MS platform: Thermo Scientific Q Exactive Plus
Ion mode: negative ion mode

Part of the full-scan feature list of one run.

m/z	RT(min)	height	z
303.1356	7.74	1.4e5	-
245.1399	7.75	1.1e5	1
252.0995	7.76	1.3e5	1
173.0822	7.77	8.9e4	-
784.4424	7.78	1.5e5	1
507.1151	7.78	1.4e5	1
447.0939	7.79	5.4e5	1
327.0880	7.79	2.4e5	1
217.0180	7.79	1.9e5	1
510.0897	7.79	1.4e5	1
427.0922	7.79	1.3e5	1
146.9661	7.81	3.4e5	-
319.1305	7.81	1.6e5	1
781.4313	7.81	3.0e5	1
371.0779	7.81	1.2e5	1
259.1457	7.82	1.4e5	-
144.0457	7.85	3.8e5	-
324.1208	7.85	1.3e5	1
343.1405	7.86	2.4e5	1
367.2132	7.88	5.1e5	1
383.1982	7.89	2.6e5	1
249.0808	7.89	1.8e5	1
446.1940	7.89	1.1e5	1
325.0723	7.90	3.3e5	1
271.1921	7.90	2.2e5	1
289.1661	7.90	2.0e5	1
209.0459	7.90	1.6e5	1
281.0822	7.90	1.3e5	1
735.4029	7.92	4.2e5	1
231.1242	7.92	4.1e5	1
429.1770	7.92	3.5e5	1
656.2981	7.92	1.4e5	2
294.1352	7.93	2.8e5	1
507.1629	7.93	1.5e5	1
263.0964	7.93	9.7e4	1
567.3154	7.94	2.9e5	1
112.9858	7.95	9.0e5	-
279.0912	7.95	5.5e5	1
197.1186	7.95	2.1e5	1
828.4697	7.95	1.7e5	1
487.2378	7.95	1.1e5	1
304.1043	7.95	1.1e5	-
515.1202	7.96	1.3e5	1
378.1927	7.96	1.9e5	1
350.1462	7.97	3.5e5	1
309.1326	7.98	1.1e5	-
825.4590	7.99	2.7e5	1
317.1148	7.99	1.8e5	1
146.9662	8.00	3.9e5	-
251.0931	8.02	2.0e5	1
287.0965	8.02	1.0e5	1
237.0625	8.04	4.7e5	1
411.1305	8.04	1.3e5	1
300.0584	8.04	1.1e5	-
317.1401	8.04	8.9e4	1
229.1450	8.05	4.7e5	1
563.1569	8.05	2.3e5	1
359.2083	8.05	1.0e5	1
415.1363	8.05	9.7e4	1
157.0873	8.06	4.1e5	-
341.1249	8.06	4.1e5	1
167.0717	8.06	3.6e5	1
363.1821	8.06	3.2e5	1
401.0886	8.06	3.1e5	1
299.0568	8.06	9.2e4	-
387.1306	8.07	1.1e5	1
779.4523	8.08	3.9e5	1
271.1194	8.09	2.7e5	1
872.5230	8.10	1.5e5	1
112.9858	8.11	8.7e5	-
145.0873	8.11	3.7e5	1
359.1259	8.13	2.7e5	1
313.0725	8.13	1.5e5	1
358.1052	8.13	9.4e4	-
869.5120	8.14	2.3e5	1
389.0921	8.16	1.5e5	1
319.1306	8.16	1.3e5	1
146.9663	8.17	4.7e5	-
271.0619	8.17	1.1e5	1
357.0989	8.17	9.1e4	-
359.1145	8.21	9.4e5	1
422.1102	8.21	2.0e5	1
284.1299	8.21	1.6e5	1
301.0360	8.22	1.8e5	1
209.0800	8.22	2.3e5	1
315.1280	8.22	1.4e5	-
125.0974	8.22	1.0e5	-
823.4799	8.24	3.6e5	1
326.1074	8.24	1.0e5	-
916.5520	8.25	1.6e5	1
220.0984	8.25	1.2e5	1
112.9858	8.25	9.6e5	-
345.1019	8.26	1.1e5	1
207.0667	8.26	9.8e4	1
335.1620	8.27	9.4e5	1
303.1357	8.27	5.1e5	1
259.1458	8.27	1.9e5	1
605.2991	8.27	2.0e5	1
361.1301	8.28	2.4e5	1
461.1859	8.28	1.8e5	1
